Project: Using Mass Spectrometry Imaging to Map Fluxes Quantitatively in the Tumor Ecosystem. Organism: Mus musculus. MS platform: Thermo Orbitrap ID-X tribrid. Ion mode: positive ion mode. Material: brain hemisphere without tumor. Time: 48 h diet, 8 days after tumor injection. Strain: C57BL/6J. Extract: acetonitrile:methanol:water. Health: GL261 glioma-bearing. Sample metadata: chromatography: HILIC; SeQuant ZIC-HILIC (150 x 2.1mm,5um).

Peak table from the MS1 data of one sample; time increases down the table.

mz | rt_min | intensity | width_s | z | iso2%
115.050 | 5.22 | 3.6e3 | 21 | - | -
228.196 | 5.22 | 3.3e3 | 59 | - | -
302.207 | 5.22 | 3.2e3 | 10 | - | -
415.211 | 5.22 | 2.7e3 | 29 | - | -
396.916 | 5.22 | 2.3e3 | 8 | - | -
148.060 | 5.25 | 1.3e4 | 23 | - | -
213.073 | 5.25 | 9.6e3 | 26 | - | -
146.092 | 5.25 | 9.4e3 | 17 | - | -
174.033 | 5.25 | 9.4e3 | 17 | - | -
261.121 | 5.25 | 6.1e3 | 11 | - | -
126.103 | 5.25 | 5.9e3 | 8 | - | -
229.155 | 5.28 | 2.5e4 | 11 | - | -
170.090 | 5.28 | 2.3e4 | 8 | - | -
100.076 | 5.28 | 1.6e4 | 17 | - | -
145.134 | 5.28 | 9.5e3 | 21 | - | -
83.060 | 5.28 | 7.2e3 | 17 | - | -
102.091 | 5.31 | 3.9e4 | 8 | - | -
103.039 | 5.31 | 2.9e4 | 9 | - | -
262.128 | 5.31 | 2.4e4 | 11 | - | -
202.180 | 5.31 | 1.9e4 | 110 | - | -
203.086 | 5.31 | 1.7e4 | 112 | - | -
95.060 | 5.31 | 1.4e4 | 25 | - | -
86.060 | 5.31 | 1.3e4 | 9 | - | -
72.081 | 5.31 | 9.3e3 | 9 | - | -
198.124 | 5.31 | 7.5e3 | 10 | - | -
74.096 | 5.31 | 6.7e3 | 24 | - | -
143.082 | 5.31 | 6.4e3 | 13 | - | -
474.893 | 5.31 | 5.9e3 | 17 | - | -
162.105 | 5.34 | 5.0e4 | 11 | - | -
189.123 | 5.34 | 4.8e4 | 9 | - | -
247.165 | 5.34 | 3.8e4 | 9 | - | -
123.055 | 5.34 | 3.0e4 | 21 | - | -
349.110 | 5.34 | 1.8e4 | 8 | - | -
132.102 | 5.34 | 1.5e4 | 37 | - | -
392.113 | 5.34 | 1.5e4 | 9 | - | -
162.099 | 5.34 | 1.5e4 | 9 | - | -
172.116 | 5.34 | 1.3e4 | 28 | - | -
162.096 | 5.34 | 1.3e4 | 11 | - | -
144.065 | 5.34 | 8.1e3 | 11 | - | -
121.064 | 5.34 | 8.1e3 | 9 | - | -
